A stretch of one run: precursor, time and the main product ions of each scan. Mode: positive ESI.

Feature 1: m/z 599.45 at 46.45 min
133.086 <3.6>; 149.023 <7.3>; 157.122 <9.8>; 159.138 <2.5>; 175.133 <21.9>; 176.136 <2.5>; 227.201 <2.5>; 233.175 <9.6>; 255.232 <2.3>; 299.061 <4.9>; 300.061 <3.6>; 301.060 <3.7>; 307.263 <2.0>; 597.433 <100.0>

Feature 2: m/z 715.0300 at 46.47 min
149.023 <47.5>; 157.122 <38.7>; 159.138 <9.1>; 175.133 <100.0>; 176.136 <10.2>; 227.201 <86.0>; 228.204 <28.9>; 229.207 <9.2>; 233.175 <50.2>; 234.178 <7.8>; 251.184 <6.4>; 291.216 <11.2>; 299.062 <6.8>; 307.263 <19.6>; 309.227 <6.5>; 342.196 <8.0>; 563.377 <8.0>; 679.459 <8.6>

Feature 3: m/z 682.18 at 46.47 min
149.023 <9.9>; 157.122 <36.6>; 171.138 <15.8>; 175.133 <100.0>; 176.136 <10.7>; 199.169 <21.2>; 227.200 <32.5>; 233.175 <48.8>; 255.232 <16.3>; 291.216 <9.2>; 307.263 <13.9>; 356.212 <10.2>; 447.293 <10.4>; 505.334 <9.8>; 563.377 <11.8>; 621.418 <14.7>; 679.460 <22.4>; 680.460 <14.1>

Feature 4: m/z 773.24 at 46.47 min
167.034 <10.4>; 175.133 <100.0>; 176.136 <9.5>; 184.073 <30.5>; 227.200 <14.9>; 233.175 <51.4>; 291.216 <11.0>; 301.141 <26.1>; 307.263 <35.5>; 341.304 <16.0>; 383.201 <10.5>; 413.266 <94.1>; 414.269 <36.5>; 494.248 <11.2>; 505.241 <15.3>; 643.291 <11.9>; 689.333 <26.9>; 690.333 <10.7>

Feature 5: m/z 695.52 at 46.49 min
149.023 <8.8>; 157.122 <16.2>; 159.138 <4.0>; 171.138 <3.2>; 175.133 <37.6>; 176.136 <4.5>; 213.185 <22.0>; 214.188 <3.6>; 227.200 <100.0>; 228.204 <17.7>; 233.174 <20.5>; 234.178 <3.1>; 251.185 <3.2>; 291.217 <3.7>; 305.296 <3.7>; 307.263 <4.6>; 505.333 <3.2>; 679.462 <3.2>

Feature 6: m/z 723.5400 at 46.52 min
157.122 <36.7>; 159.138 <8.1>; 171.138 <13.9>; 175.133 <100.0>; 176.136 <12.4>; 199.169 <22.4>; 227.201 <30.6>; 233.175 <48.0>; 234.178 <8.3>; 255.232 <12.9>; 291.214 <11.1>; 307.263 <17.6>; 311.294 <57.9>; 312.298 <14.4>; 390.167 <11.1>; 462.191 <8.0>; 563.377 <7.8>; 679.462 <8.9>

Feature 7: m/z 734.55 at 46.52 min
157.122 <36.5>; 159.138 <9.2>; 167.034 <13.0>; 171.138 <24.6>; 174.992 <16.1>; 175.133 <100.0>; 176.136 <10.4>; 184.073 <10.6>; 227.200 <10.8>; 233.175 <49.7>; 251.000 <9.5>; 255.232 <12.4>; 267.268 <19.7>; 291.216 <12.0>; 307.263 <37.2>; 308.267 <9.8>; 341.305 <89.5>; 342.308 <22.7>

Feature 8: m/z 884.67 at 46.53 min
199.169 <46.1>; 200.173 <5.9>; 227.200 <100.0>; 228.204 <15.2>; 255.232 <54.2>; 256.235 <9.3>; 307.263 <3.4>

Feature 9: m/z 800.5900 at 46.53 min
167.034 <100.0>; 168.037 <11.0>; 175.133 <22.3>; 227.200 <9.2>; 228.204 <4.7>; 233.174 <11.7>; 279.159 <4.9>; 307.263 <7.6>; 357.207 <3.0>; 407.330 <5.0>; 441.297 <7.9>; 442.300 <4.0>

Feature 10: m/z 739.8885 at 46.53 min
157.122 <33.9>; 171.138 <27.8>; 175.133 <100.0>; 199.169 <16.6>; 227.200 <45.7>; 233.174 <52.5>; 269.247 <16.7>; 299.061 <21.2>; 307.263 <27.5>; 311.294 <16.2>; 368.352 <35.5>; 369.355 <21.8>; 381.297 <21.2>; 389.160 <29.1>; 390.166 <28.2>; 462.189 <50.1>; 463.193 <21.7>; 737.502 <17.4>

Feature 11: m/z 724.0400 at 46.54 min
157.122 <36.1>; 159.138 <10.4>; 171.138 <22.1>; 175.133 <100.0>; 176.136 <11.5>; 199.169 <41.0>; 227.200 <71.5>; 228.203 <11.6>; 233.174 <49.0>; 255.232 <23.0>; 299.061 <8.4>; 307.263 <22.4>; 311.294 <60.1>; 312.297 <16.8>; 505.335 <8.3>; 563.377 <8.7>; 621.420 <10.3>; 679.462 <8.9>

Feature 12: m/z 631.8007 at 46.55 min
133.086 <15.8>; 144.175 <11.2>; 149.023 <57.8>; 157.122 <39.5>; 159.138 <8.1>; 175.133 <100.0>; 176.136 <11.1>; 223.052 <14.1>; 227.200 <22.5>; 228.204 <9.1>; 233.174 <50.0>; 285.009 <8.0>; 287.007 <7.9>; 291.213 <8.3>; 299.061 <10.0>; 307.263 <14.9>; 355.069 <9.1>; 357.068 <11.9>

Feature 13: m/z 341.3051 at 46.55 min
55.055 <7.8>; 57.034 <13.2>; 57.071 <64.2>; 67.055 <12.1>; 69.071 <100.0>; 71.086 <55.5>; 81.070 <19.7>; 83.086 <23.7>; 85.102 <39.5>; 89.060 <6.2>; 95.086 <35.4>; 97.102 <15.8>; 99.008 <4.6>; 109.101 <16.8>; 111.117 <7.1>; 123.117 <7.8>; 135.116 <5.3>; 341.306 <8.7>

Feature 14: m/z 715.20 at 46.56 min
149.023 <64.0>; 150.027 <6.1>; 157.122 <36.1>; 159.138 <6.1>; 167.034 <6.9>; 171.138 <11.4>; 175.133 <100.0>; 176.136 <10.6>; 227.200 <65.3>; 228.204 <15.7>; 233.175 <45.8>; 291.217 <10.2>; 299.061 <6.4>; 307.263 <19.8>; 308.266 <6.1>; 341.304 <7.7>; 359.028 <5.8>; 367.269 <7.1>

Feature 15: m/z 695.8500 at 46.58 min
149.023 <9.7>; 157.122 <22.1>; 175.133 <59.6>; 176.136 <6.3>; 213.185 <39.4>; 214.188 <7.2>; 227.200 <100.0>; 228.203 <20.8>; 233.174 <27.2>; 255.231 <7.0>; 291.217 <6.6>; 305.294 <5.6>; 307.262 <8.1>; 447.294 <6.7>; 505.334 <7.9>; 563.377 <6.0>; 621.418 <7.0>; 679.466 <5.3>

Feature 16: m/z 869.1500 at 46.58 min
121.101 <2.3>; 133.086 <5.3>; 149.023 <22.7>; 157.122 <7.6>; 167.034 <2.5>; 175.133 <15.7>; 199.169 <14.0>; 227.200 <100.0>; 228.204 <13.5>; 233.175 <6.1>; 255.232 <15.2>; 256.235 <2.9>; 299.061 <2.7>; 307.263 <4.4>; 411.362 <4.4>; 412.365 <4.6>

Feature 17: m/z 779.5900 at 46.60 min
167.034 <2.5>; 175.133 <10.6>; 227.200 <100.0>; 228.204 <15.0>; 233.175 <5.2>; 307.262 <2.1>

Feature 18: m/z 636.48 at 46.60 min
133.086 <13.8>; 143.107 <6.8>; 149.023 <38.1>; 157.122 <40.8>; 159.138 <9.5>; 171.102 <10.9>; 171.138 <25.2>; 175.133 <100.0>; 176.136 <11.6>; 199.169 <25.3>; 227.201 <35.7>; 231.158 <6.6>; 233.175 <40.6>; 255.232 <32.2>; 283.263 <9.7>; 291.215 <8.6>; 307.263 <9.2>; 367.269 <8.7>

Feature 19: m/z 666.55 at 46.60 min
157.122 <4.5>; 175.133 <10.5>; 227.200 <100.0>; 228.204 <15.2>; 233.175 <4.7>; 359.028 <4.9>

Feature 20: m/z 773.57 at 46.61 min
175.133 <100.0>; 176.136 <8.8>; 184.073 <33.3>; 227.201 <8.7>; 233.175 <47.7>; 291.217 <9.7>; 299.062 <10.6>; 301.141 <22.2>; 307.263 <33.1>; 341.305 <11.6>; 383.203 <12.8>; 413.266 <77.8>; 414.269 <27.9>; 494.246 <10.4>; 505.240 <12.1>; 643.292 <10.2>; 689.332 <25.4>; 690.336 <12.6>

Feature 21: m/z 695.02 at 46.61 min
149.023 <8.9>; 157.122 <27.0>; 175.133 <67.9>; 176.136 <7.6>; 185.154 <6.9>; 199.169 <6.8>; 213.185 <45.3>; 214.188 <6.7>; 227.200 <100.0>; 228.204 <17.7>; 233.175 <33.2>; 255.232 <9.1>; 291.216 <7.5>; 305.295 <6.6>; 307.263 <7.9>; 505.334 <7.3>; 563.377 <6.2>; 621.419 <6.4>

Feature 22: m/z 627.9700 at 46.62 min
130.159 <26.4>; 133.086 <7.0>; 149.023 <22.9>; 157.122 <20.5>; 175.133 <47.5>; 223.064 <13.0>; 225.043 <8.0>; 227.200 <100.0>; 228.204 <12.3>; 233.175 <19.2>; 285.009 <23.7>; 299.062 <17.2>; 307.263 <5.6>; 355.070 <31.4>; 356.070 <9.9>; 359.028 <14.9>; 505.335 <5.1>; 621.420 <5.5>

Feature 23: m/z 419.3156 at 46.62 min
57.071 <32.4>; 71.086 <67.4>; 72.090 <3.8>; 85.102 <35.3>; 86.105 <2.1>; 149.023 <100.0>; 150.027 <10.2>

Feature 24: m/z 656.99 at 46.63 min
149.023 <12.3>; 157.122 <44.2>; 159.138 <8.6>; 175.133 <100.0>; 176.136 <10.1>; 227.200 <52.5>; 228.204 <8.7>; 233.175 <43.6>; 291.216 <10.0>; 299.061 <7.2>; 307.263 <14.0>; 309.226 <6.2>; 367.269 <6.6>; 389.250 <8.0>; 447.293 <8.1>; 505.333 <11.5>; 563.377 <9.5>; 621.417 <10.5>

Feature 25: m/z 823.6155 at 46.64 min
59.050 <10.0>; 71.086 <2.2>; 95.086 <2.6>; 199.169 <6.9>; 227.200 <100.0>; 228.204 <15.9>; 255.231 <5.8>

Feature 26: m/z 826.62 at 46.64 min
180.029 <6.5>; 196.024 <10.8>; 199.169 <5.7>; 227.200 <100.0>; 228.204 <45.1>; 229.206 <5.8>; 255.231 <4.6>; 276.159 <3.8>; 280.154 <6.0>; 294.169 <4.3>; 308.149 <4.6>; 392.282 <3.9>; 406.295 <11.7>; 422.289 <2.7>

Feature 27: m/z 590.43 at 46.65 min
133.086 <3.0>; 157.122 <4.7>; 171.138 <67.6>; 175.133 <8.8>; 199.169 <12.9>; 227.200 <15.9>; 233.174 <3.5>; 255.232 <100.0>; 307.263 <2.4>

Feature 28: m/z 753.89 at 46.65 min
157.122 <38.3>; 159.138 <10.0>; 167.034 <8.1>; 175.133 <100.0>; 176.136 <9.4>; 227.200 <21.3>; 233.175 <46.2>; 291.216 <10.0>; 307.263 <24.5>; 367.270 <7.4>; 389.251 <11.4>; 413.266 <16.3>; 447.293 <14.6>; 505.334 <15.5>; 563.378 <12.7>; 621.420 <13.1>; 679.457 <13.5>; 737.500 <11.5>

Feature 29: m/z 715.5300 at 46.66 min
149.023 <64.0>; 157.122 <37.6>; 159.138 <10.8>; 171.138 <15.6>; 173.118 <7.5>; 175.133 <100.0>; 176.136 <10.3>; 227.200 <60.4>; 228.204 <6.8>; 233.174 <51.9>; 291.216 <10.8>; 299.061 <9.7>; 307.263 <23.6>; 308.266 <6.0>; 341.306 <8.4>; 359.027 <6.3>; 621.419 <6.1>; 679.460 <8.6>

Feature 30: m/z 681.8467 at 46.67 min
149.023 <38.5>; 157.122 <38.7>; 159.138 <10.1>; 171.138 <16.4>; 175.133 <100.0>; 176.137 <10.4>; 199.169 <28.9>; 227.200 <51.7>; 233.174 <45.9>; 255.232 <17.1>; 291.217 <9.0>; 299.061 <8.2>; 307.263 <19.9>; 359.026 <12.5>; 495.265 <8.9>; 563.375 <8.6>; 621.416 <8.3>; 679.453 <13.2>

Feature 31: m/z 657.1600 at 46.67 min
149.023 <17.2>; 157.122 <43.1>; 159.138 <8.3>; 173.117 <6.5>; 175.133 <100.0>; 176.136 <9.7>; 227.200 <41.4>; 228.203 <6.0>; 233.174 <41.6>; 251.183 <5.4>; 291.216 <10.1>; 299.061 <7.9>; 307.262 <15.8>; 309.227 <8.0>; 367.267 <6.6>; 447.294 <6.8>; 563.374 <5.9>; 621.412 <5.9>

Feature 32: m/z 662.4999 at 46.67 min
149.023 <8.9>; 157.122 <35.6>; 171.138 <9.1>; 175.133 <100.0>; 176.137 <9.3>; 199.169 <9.9>; 227.200 <28.2>; 233.174 <42.4>; 255.232 <12.3>; 291.216 <9.6>; 307.263 <11.2>; 309.278 <10.9>; 389.250 <10.4>; 447.294 <14.9>; 495.266 <16.1>; 505.335 <15.0>; 563.377 <16.3>; 621.418 <15.9>

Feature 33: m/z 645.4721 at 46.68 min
149.023 <27.5>; 157.122 <35.1>; 159.138 <7.1>; 175.133 <100.0>; 176.137 <9.0>; 227.201 <13.8>; 233.174 <42.1>; 251.185 <5.1>; 291.217 <10.0>; 307.263 <12.0>; 309.277 <6.6>; 389.249 <6.9>; 447.292 <10.3>; 487.320 <6.6>; 505.334 <8.1>; 563.378 <12.0>; 621.415 <11.5>; 622.422 <5.3>

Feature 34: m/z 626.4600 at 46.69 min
130.159 <14.2>; 133.086 <10.4>; 149.023 <43.9>; 157.122 <26.8>; 159.138 <5.6>; 167.034 <6.5>; 175.133 <69.5>; 176.136 <8.0>; 223.063 <11.2>; 225.043 <9.3>; 227.200 <100.0>; 233.175 <30.8>; 285.009 <25.7>; 291.216 <5.1>; 299.061 <21.9>; 307.262 <9.1>; 355.070 <40.2>; 359.028 <17.9>

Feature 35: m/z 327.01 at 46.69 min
69.071 <12.1>; 89.060 <2.5>; 98.985 <100.0>; 174.992 <10.4>; 176.989 <2.1>

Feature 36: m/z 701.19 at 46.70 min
149.023 <61.8>; 157.122 <35.7>; 167.055 <12.6>; 175.133 <100.0>; 223.063 <28.2>; 225.043 <24.4>; 227.200 <29.5>; 233.175 <50.6>; 285.009 <68.4>; 291.216 <14.6>; 299.061 <64.6>; 300.062 <12.2>; 307.263 <16.3>; 355.070 <84.0>; 356.070 <21.4>; 359.028 <85.9>; 360.028 <19.1>; 699.490 <13.1>

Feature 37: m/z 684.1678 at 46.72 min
149.023 <41.9>; 157.122 <43.8>; 167.055 <11.5>; 175.133 <100.0>; 223.063 <15.6>; 225.043 <20.9>; 227.200 <17.9>; 233.174 <45.6>; 285.009 <34.2>; 299.061 <27.2>; 307.263 <22.8>; 326.169 <11.3>; 355.070 <29.5>; 359.028 <67.8>; 360.028 <16.2>; 419.201 <12.6>; 433.219 <15.4>; 489.282 <18.1>

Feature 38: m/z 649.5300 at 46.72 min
149.023 <3.0>; 157.122 <7.1>; 175.133 <16.0>; 213.184 <3.1>; 227.200 <100.0>; 228.204 <14.7>; 233.175 <7.3>; 307.263 <3.2>

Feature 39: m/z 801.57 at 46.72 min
167.034 <6.8>; 168.037 <1.6>; 175.133 <3.8>; 184.073 <1.0>; 227.200 <25.7>; 228.204 <22.4>; 229.207 <9.6>; 230.210 <2.5>; 233.174 <1.7>; 301.140 <3.9>; 307.263 <2.4>; 341.305 <0.8>; 357.208 <1.3>; 391.335 <1.2>; 409.346 <1.8>; 413.266 <17.3>; 441.294 <1.1>; 801.569 <100.0>

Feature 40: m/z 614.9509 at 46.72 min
175.133 <85.9>; 223.063 <31.6>; 224.064 <14.9>; 225.042 <25.6>; 226.043 <11.7>; 227.200 <33.3>; 233.175 <38.7>; 285.008 <13.3>; 291.215 <11.5>; 299.061 <100.0>; 300.062 <75.7>; 301.059 <61.5>; 302.060 <14.7>; 307.263 <12.5>; 355.069 <35.0>; 356.070 <39.7>; 357.067 <35.2>; 358.067 <10.1>

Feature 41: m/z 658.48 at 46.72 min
227.200 <43.8>; 228.203 <10.9>; 233.175 <100.0>; 234.178 <11.6>; 251.185 <11.6>; 291.216 <27.7>; 307.263 <29.0>; 309.227 <14.0>; 349.259 <9.4>; 367.269 <15.1>; 389.250 <10.4>; 425.310 <8.7>; 447.291 <13.6>; 461.077 <9.8>; 505.336 <16.7>; 563.372 <17.0>; 614.348 <10.8>; 621.417 <16.6>

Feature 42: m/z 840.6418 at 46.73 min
59.050 <11.5>; 87.045 <2.5>; 89.060 <2.4>; 95.086 <2.4>; 117.091 <2.8>; 199.169 <24.2>; 200.172 <3.0>; 227.200 <100.0>; 228.204 <16.4>; 255.232 <21.5>; 256.235 <4.0>

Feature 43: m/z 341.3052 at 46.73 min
55.055 <5.1>; 57.034 <8.1>; 57.071 <40.3>; 67.055 <7.2>; 69.071 <100.0>; 71.086 <33.1>; 81.070 <16.7>; 83.086 <15.6>; 85.102 <22.1>; 87.045 <3.2>; 89.060 <5.5>; 95.086 <22.5>; 97.102 <11.8>; 99.008 <3.9>; 109.102 <12.3>; 111.117 <5.6>; 123.117 <5.4>; 341.305 <4.2>

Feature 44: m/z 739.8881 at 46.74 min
157.122 <39.6>; 171.138 <17.9>; 175.133 <100.0>; 176.136 <11.3>; 227.200 <22.5>; 233.175 <49.1>; 269.248 <12.5>; 291.215 <11.7>; 299.061 <13.3>; 307.263 <20.0>; 350.201 <13.0>; 381.297 <14.2>; 389.161 <12.6>; 390.167 <11.5>; 462.189 <22.2>; 621.417 <11.0>; 679.461 <12.0>; 737.503 <19.8>

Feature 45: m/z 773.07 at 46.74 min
175.133 <100.0>; 176.136 <11.0>; 184.073 <30.2>; 227.200 <10.3>; 233.175 <49.0>; 291.217 <12.6>; 299.061 <9.3>; 301.141 <21.8>; 307.263 <28.1>; 341.304 <11.4>; 383.203 <12.1>; 413.266 <80.2>; 414.269 <25.6>; 494.247 <9.2>; 505.241 <11.7>; 643.291 <10.1>; 679.458 <9.3>; 689.332 <22.6>

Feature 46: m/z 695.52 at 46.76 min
149.023 <13.4>; 157.122 <42.5>; 159.137 <9.1>; 171.138 <10.0>; 175.133 <100.0>; 176.136 <9.9>; 199.169 <9.4>; 213.185 <14.4>; 227.200 <41.5>; 233.175 <45.0>; 234.178 <8.9>; 255.231 <10.7>; 291.216 <9.6>; 307.264 <19.1>; 367.269 <9.6>; 505.336 <8.8>; 563.376 <10.5>; 679.458 <9.9>

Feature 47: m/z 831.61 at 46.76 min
175.133 <100.0>; 176.137 <12.3>; 219.174 <51.7>; 227.200 <18.6>; 233.175 <54.8>; 291.216 <12.2>; 299.062 <14.9>; 301.141 <24.4>; 307.263 <43.9>; 323.257 <10.8>; 358.196 <38.2>; 407.332 <46.4>; 408.335 <12.0>; 411.360 <11.5>; 413.266 <92.8>; 414.269 <27.3>; 441.297 <91.8>; 442.300 <26.7>

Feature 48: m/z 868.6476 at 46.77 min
133.086 <12.3>; 149.023 <15.7>; 157.122 <20.8>; 171.138 <41.4>; 172.141 <5.8>; 175.133 <42.9>; 199.170 <8.2>; 227.200 <100.0>; 228.204 <18.6>; 233.175 <18.6>; 255.231 <7.9>; 283.263 <55.6>; 284.266 <13.5>; 299.060 <6.1>; 307.262 <10.5>; 409.345 <6.0>; 411.362 <6.6>; 449.337 <10.5>

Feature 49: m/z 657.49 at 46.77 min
149.023 <10.9>; 157.122 <42.2>; 159.138 <10.6>; 173.117 <8.0>; 175.133 <100.0>; 176.136 <13.1>; 227.200 <36.9>; 228.204 <7.2>; 233.174 <50.7>; 291.217 <10.6>; 299.062 <7.6>; 307.263 <13.8>; 309.227 <6.3>; 367.268 <7.3>; 447.291 <7.2>; 505.334 <9.7>; 563.376 <7.8>; 621.415 <8.2>

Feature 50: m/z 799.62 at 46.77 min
167.034 <2.2>; 227.200 <100.0>; 228.204 <51.4>; 229.206 <6.1>

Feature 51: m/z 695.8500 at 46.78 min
149.023 <22.6>; 157.122 <48.8>; 159.138 <11.3>; 171.138 <11.8>; 175.133 <100.0>; 199.169 <12.2>; 213.185 <11.5>; 227.201 <49.7>; 228.203 <11.2>; 233.174 <57.2>; 234.178 <10.1>; 255.232 <14.3>; 307.263 <28.0>; 389.250 <15.6>; 413.266 <10.4>; 447.291 <15.6>; 505.333 <15.2>; 563.375 <12.1>

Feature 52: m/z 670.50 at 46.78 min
149.023 <10.1>; 157.122 <18.7>; 175.133 <47.0>; 225.043 <6.7>; 227.200 <100.0>; 228.204 <39.2>; 229.206 <13.9>; 233.175 <23.8>; 239.094 <5.2>; 285.009 <16.9>; 286.010 <5.3>; 299.061 <15.6>; 307.263 <7.6>; 355.069 <19.5>; 356.070 <7.1>; 359.028 <13.6>; 360.029 <6.5>; 361.026 <5.7>

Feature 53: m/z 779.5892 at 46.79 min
57.034 <2.2>; 57.071 <3.2>; 59.050 <11.0>; 71.086 <2.7>; 117.091 <2.1>; 129.055 <2.3>; 149.023 <2.6>; 227.200 <100.0>; 228.204 <15.2>

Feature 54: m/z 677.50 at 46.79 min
227.200 <21.2>; 233.174 <95.7>; 234.178 <14.4>; 251.184 <10.0>; 255.232 <10.2>; 291.213 <18.1>; 307.263 <32.6>; 308.267 <7.8>; 309.228 <12.6>; 311.294 <100.0>; 312.297 <15.5>; 349.259 <10.6>; 367.268 <13.1>; 425.313 <8.3>; 447.295 <7.8>; 505.335 <12.1>; 563.379 <9.4>; 621.421 <12.1>

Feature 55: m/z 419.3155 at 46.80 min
57.071 <33.9>; 71.086 <67.8>; 72.090 <3.7>; 85.102 <34.0>; 86.105 <2.3>; 149.023 <100.0>; 150.027 <8.5>

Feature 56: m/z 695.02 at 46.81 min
149.023 <12.3>; 157.122 <40.8>; 159.138 <8.4>; 171.138 <9.8>; 175.133 <100.0>; 176.136 <9.4>; 185.154 <9.0>; 227.200 <32.3>; 233.175 <48.6>; 255.232 <13.8>; 291.216 <11.7>; 307.263 <15.0>; 389.249 <9.2>; 447.291 <11.8>; 505.334 <12.6>; 563.374 <8.7>; 621.419 <9.7>; 679.456 <8.5>

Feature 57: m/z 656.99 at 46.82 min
149.023 <11.2>; 157.122 <40.7>; 159.138 <9.2>; 173.117 <7.3>; 175.133 <100.0>; 176.136 <10.8>; 225.042 <6.9>; 227.200 <37.5>; 233.175 <44.7>; 234.178 <7.3>; 291.216 <8.4>; 298.310 <6.4>; 307.262 <11.5>; 309.229 <6.8>; 367.268 <6.3>; 505.333 <7.3>; 621.420 <7.6>; 655.474 <6.5>

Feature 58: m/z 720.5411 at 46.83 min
149.023 <14.9>; 157.122 <35.4>; 159.138 <9.3>; 175.133 <100.0>; 176.136 <9.9>; 227.200 <14.4>; 233.175 <52.2>; 234.178 <7.6>; 291.215 <12.3>; 307.263 <15.8>; 311.294 <7.4>; 341.305 <6.7>; 389.251 <7.5>; 447.293 <11.2>; 505.335 <11.3>; 563.377 <14.0>; 621.418 <14.4>; 679.459 <12.5>

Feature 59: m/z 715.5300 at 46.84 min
149.023 <35.1>; 157.122 <37.1>; 159.138 <8.5>; 171.138 <12.5>; 175.133 <100.0>; 176.137 <11.0>; 227.200 <74.2>; 228.205 <8.1>; 233.175 <46.5>; 251.185 <7.1>; 291.216 <12.9>; 307.263 <26.0>; 326.340 <7.3>; 342.194 <9.4>; 359.027 <7.2>; 367.267 <8.9>; 563.376 <8.5>; 679.460 <8.0>

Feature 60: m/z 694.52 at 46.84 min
149.023 <17.4>; 157.122 <40.1>; 159.138 <6.5>; 171.138 <8.2>; 173.117 <6.7>; 175.133 <100.0>; 176.136 <10.6>; 185.154 <12.7>; 227.200 <31.2>; 233.174 <54.2>; 234.178 <7.3>; 251.185 <6.4>; 255.232 <11.0>; 291.216 <9.9>; 305.295 <7.0>; 307.263 <13.7>; 309.226 <7.7>; 367.269 <9.7>

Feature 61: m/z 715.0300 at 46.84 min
149.023 <100.0>; 149.132 <11.6>; 157.122 <29.4>; 161.132 <9.4>; 167.034 <8.9>; 171.138 <21.9>; 175.133 <80.5>; 176.136 <8.1>; 227.200 <66.4>; 228.203 <7.3>; 233.175 <39.6>; 234.178 <4.3>; 245.225 <6.9>; 273.258 <9.4>; 291.267 <10.2>; 299.061 <10.1>; 307.263 <26.0>; 323.257 <12.0>

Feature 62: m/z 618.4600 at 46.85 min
130.159 <14.2>; 133.086 <12.7>; 149.023 <10.4>; 157.122 <41.0>; 159.138 <5.7>; 171.138 <8.8>; 175.133 <100.0>; 176.136 <9.4>; 199.169 <7.1>; 227.200 <19.8>; 233.174 <38.7>; 234.178 <6.7>; 251.185 <3.4>; 255.231 <15.9>; 291.216 <3.6>; 307.263 <9.6>; 447.290 <6.1>; 505.337 <6.0>

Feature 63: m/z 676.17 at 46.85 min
149.023 <15.8>; 157.122 <42.2>; 159.138 <10.3>; 173.133 <6.0>; 175.133 <100.0>; 176.136 <9.6>; 227.200 <16.9>; 233.174 <46.2>; 234.178 <7.3>; 291.215 <11.7>; 307.262 <17.8>; 309.226 <5.9>; 311.294 <39.4>; 396.162 <10.0>; 505.334 <7.5>; 534.177 <5.9>; 563.376 <6.6>; 674.331 <10.8>

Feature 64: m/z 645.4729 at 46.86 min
149.023 <10.5>; 157.122 <42.3>; 159.138 <9.6>; 173.117 <5.5>; 175.133 <100.0>; 176.136 <9.7>; 227.201 <13.6>; 233.175 <41.8>; 234.178 <4.9>; 291.217 <10.4>; 307.263 <15.8>; 309.277 <6.5>; 389.251 <9.6>; 441.291 <4.6>; 447.292 <12.9>; 505.335 <13.1>; 563.378 <13.2>; 621.420 <14.4>

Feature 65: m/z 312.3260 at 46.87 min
55.055 <3.2>; 57.071 <11.6>; 67.055 <3.8>; 69.071 <12.9>; 71.086 <8.1>; 81.071 <8.5>; 83.086 <9.9>; 85.102 <4.4>; 91.055 <3.9>; 93.070 <3.1>; 95.086 <10.2>; 97.102 <8.6>; 107.086 <3.0>; 109.102 <7.1>; 111.117 <3.6>; 121.101 <3.3>; 135.117 <3.1>; 312.326 <100.0>

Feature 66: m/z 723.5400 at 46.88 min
157.122 <40.5>; 159.138 <9.6>; 171.138 <9.0>; 173.117 <6.1>; 175.133 <100.0>; 176.136 <8.7>; 199.169 <16.9>; 227.200 <28.9>; 233.174 <47.3>; 251.184 <7.0>; 255.232 <9.7>; 291.215 <10.6>; 307.263 <19.2>; 309.226 <7.0>; 425.310 <6.3>; 447.290 <6.1>; 621.421 <5.9>; 679.459 <6.4>

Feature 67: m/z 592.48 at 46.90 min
133.086 <2.4>; 149.023 <2.8>; 157.122 <4.9>; 171.138 <74.6>; 172.141 <8.1>; 175.133 <11.1>; 199.169 <7.0>; 227.200 <7.6>; 233.175 <4.6>; 255.232 <100.0>; 256.235 <18.5>; 285.009 <9.6>; 299.061 <6.0>; 355.069 <4.2>

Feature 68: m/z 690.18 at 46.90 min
149.023 <35.3>; 157.122 <36.1>; 159.138 <9.3>; 175.133 <100.0>; 176.136 <10.0>; 197.153 <9.6>; 227.200 <9.4>; 233.175 <47.9>; 234.178 <6.8>; 255.232 <21.5>; 291.216 <11.5>; 299.062 <8.0>; 307.263 <17.8>; 447.292 <6.6>; 505.335 <7.7>; 563.375 <7.3>; 621.419 <7.2>; 679.459 <7.3>

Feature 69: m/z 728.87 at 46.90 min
157.122 <28.0>; 175.133 <81.6>; 233.175 <42.8>; 307.263 <22.2>; 312.326 <37.1>; 338.341 <10.5>; 449.214 <33.6>; 450.218 <10.4>; 463.229 <10.3>; 477.209 <100.0>; 478.213 <36.9>; 491.261 <15.3>; 506.282 <15.5>; 507.292 <32.7>; 517.277 <32.0>; 518.281 <12.0>; 534.280 <21.0>; 537.249 <10.3>

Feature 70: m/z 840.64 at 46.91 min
117.091 <6.8>; 133.086 <2.3>; 149.023 <2.8>; 175.133 <4.3>; 199.169 <71.9>; 200.173 <9.7>; 227.200 <100.0>; 228.204 <17.2>; 255.232 <83.0>; 256.235 <13.8>; 307.263 <2.1>; 449.339 <2.6>

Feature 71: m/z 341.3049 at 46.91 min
57.071 <51.3>; 67.055 <50.1>; 69.071 <90.7>; 71.086 <43.2>; 81.070 <86.8>; 83.086 <46.3>; 85.102 <22.9>; 93.070 <36.5>; 95.086 <100.0>; 97.102 <30.4>; 107.086 <34.3>; 109.102 <65.3>; 121.101 <49.4>; 123.117 <36.7>; 133.101 <24.5>; 135.117 <43.0>; 147.117 <21.8>; 149.133 <23.9>

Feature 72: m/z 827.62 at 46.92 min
175.075 <6.2>; 175.133 <24.7>; 199.169 <22.8>; 200.173 <9.1>; 225.042 <6.6>; 227.200 <100.0>; 228.204 <30.3>; 233.175 <9.7>; 255.232 <21.5>; 256.235 <18.8>; 299.061 <9.6>; 307.263 <28.6>; 308.267 <9.2>; 309.277 <5.4>; 311.295 <6.4>; 323.257 <4.9>; 359.027 <5.4>; 411.361 <5.2>

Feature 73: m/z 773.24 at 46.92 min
175.133 <100.0>; 176.136 <10.1>; 184.073 <34.0>; 233.175 <51.0>; 291.216 <12.3>; 301.141 <15.5>; 307.263 <31.0>; 383.202 <9.4>; 385.245 <31.0>; 413.266 <55.7>; 414.269 <20.4>; 477.209 <9.8>; 494.249 <12.4>; 505.241 <15.4>; 643.292 <11.9>; 689.333 <27.8>; 690.337 <11.3>; 771.520 <10.3>

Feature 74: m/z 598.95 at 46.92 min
133.086 <9.2>; 149.023 <16.2>; 157.122 <27.0>; 159.138 <5.6>; 175.133 <62.0>; 176.136 <6.4>; 182.190 <5.7>; 225.042 <5.3>; 227.200 <11.9>; 233.175 <25.9>; 255.232 <10.0>; 299.061 <24.4>; 300.062 <15.0>; 301.059 <19.6>; 357.069 <6.4>; 396.383 <8.6>; 397.386 <6.2>; 597.433 <100.0>

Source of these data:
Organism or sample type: Theonella swinhoei
Mass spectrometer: Q Exactive
Study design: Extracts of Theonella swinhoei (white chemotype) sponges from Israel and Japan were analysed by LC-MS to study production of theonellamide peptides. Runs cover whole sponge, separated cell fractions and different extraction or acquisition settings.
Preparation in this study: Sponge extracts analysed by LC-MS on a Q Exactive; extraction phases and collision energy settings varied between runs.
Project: Theonella swinhoei (white chemotype)
MassIVE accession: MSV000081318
